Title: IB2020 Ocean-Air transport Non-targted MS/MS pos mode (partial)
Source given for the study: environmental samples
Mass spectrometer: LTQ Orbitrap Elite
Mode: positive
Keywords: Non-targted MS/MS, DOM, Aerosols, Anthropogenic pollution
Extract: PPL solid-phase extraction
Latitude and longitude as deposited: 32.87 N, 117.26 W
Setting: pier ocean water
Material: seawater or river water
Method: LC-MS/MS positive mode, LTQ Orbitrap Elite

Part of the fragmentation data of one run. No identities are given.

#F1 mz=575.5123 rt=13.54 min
```text
575.405 102;
575.509 999
```

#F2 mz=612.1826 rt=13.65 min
```text
91.057 422;
114.073 138;
149.044 91;
167.055 311;
221.084 111;
239.094 589;
240.095 192;
241.091 272;
285.008 214;
287.010 127;
299.061 381;
300.062 185;
301.058 337;
303.019 119;
305.018 94;
355.069 580;
356.070 393;
357.067 999;
373.079 112;
375.077 185;
417.034 87;
420.992 184
```

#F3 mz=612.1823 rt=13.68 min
```text
91.057 422;
114.073 125;
167.055 290;
221.083 113;
239.094 579;
240.095 186;
241.091 251;
268.977 85;
285.008 217;
286.009 104;
287.009 154;
299.061 396;
300.061 184;
301.058 337;
303.019 131;
305.018 93;
355.069 608;
356.069 406;
357.067 999;
373.078 110;
375.077 197;
420.992 196
```

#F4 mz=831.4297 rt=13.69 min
```text
65.896 14;
112.912 12;
140.113 18;
140.123 14;
193.902 14;
262.290 14;
265.902 12;
270.984 210;
273.179 105;
288.997 33;
304.218 15;
321.179 126;
329.026 106;
545.937 22;
555.218 999;
556.219 54;
603.218 629;
604.215 50;
698.112 13;
725.220 15;
738.576 14;
831.426 653
```

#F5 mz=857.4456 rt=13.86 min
```text
253.265 19;
270.984 130;
273.178 54;
288.995 43;
309.100 21;
329.028 104;
345.707 22;
347.195 116;
425.655 20;
475.264 20;
510.743 19;
555.218 999;
555.291 31;
559.521 19;
562.342 19;
581.225 31;
629.232 192;
636.409 30;
783.116 19;
820.075 21;
837.947 19;
857.441 436
```

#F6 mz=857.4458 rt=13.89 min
```text
64.021 22;
103.877 20;
115.856 20;
128.091 19;
245.247 20;
267.841 31;
270.985 121;
273.178 56;
288.994 34;
329.025 50;
347.196 123;
370.251 21;
405.711 23;
522.307 23;
555.219 999;
563.200 22;
581.228 52;
629.233 214;
724.639 20;
857.441 507
```

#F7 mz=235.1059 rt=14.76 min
```text
111.053 167;
125.875 10;
147.117 18;
151.038 531;
161.095 25;
161.132 11;
175.074 39;
175.111 46;
175.146 12;
179.068 20;
189.090 34;
189.126 38;
193.085 26;
193.121 20;
203.105 16;
207.052 22;
207.101 19;
217.084 17;
217.121 43;
217.158 12;
224.899 11;
235.105 999
```

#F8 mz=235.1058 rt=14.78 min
```text
111.053 192;
115.036 11;
133.101 13;
151.038 481;
151.075 26;
161.096 22;
161.133 18;
175.075 50;
175.111 45;
175.148 19;
177.091 11;
179.069 17;
179.106 25;
189.091 27;
189.126 39;
193.122 26;
203.070 19;
207.052 41;
211.927 11;
217.084 40;
217.122 37;
235.106 999
```

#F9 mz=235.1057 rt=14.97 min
```text
111.053 181;
133.101 18;
145.101 16;
147.080 25;
147.117 14;
151.038 463;
151.075 17;
161.095 17;
171.115 17;
175.075 34;
175.111 46;
179.070 23;
179.106 18;
189.090 40;
189.127 32;
193.121 19;
207.053 28;
207.137 14;
217.085 39;
217.121 52;
217.158 23;
235.105 999
```

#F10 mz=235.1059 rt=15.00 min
```text
111.053 160;
133.100 19;
147.079 20;
147.116 18;
151.038 519;
151.074 18;
175.074 53;
175.110 32;
177.089 18;
179.069 21;
179.106 16;
189.090 39;
189.126 37;
193.121 16;
203.069 13;
207.052 34;
207.099 23;
207.136 16;
211.927 21;
217.085 43;
217.121 45;
235.104 999
```
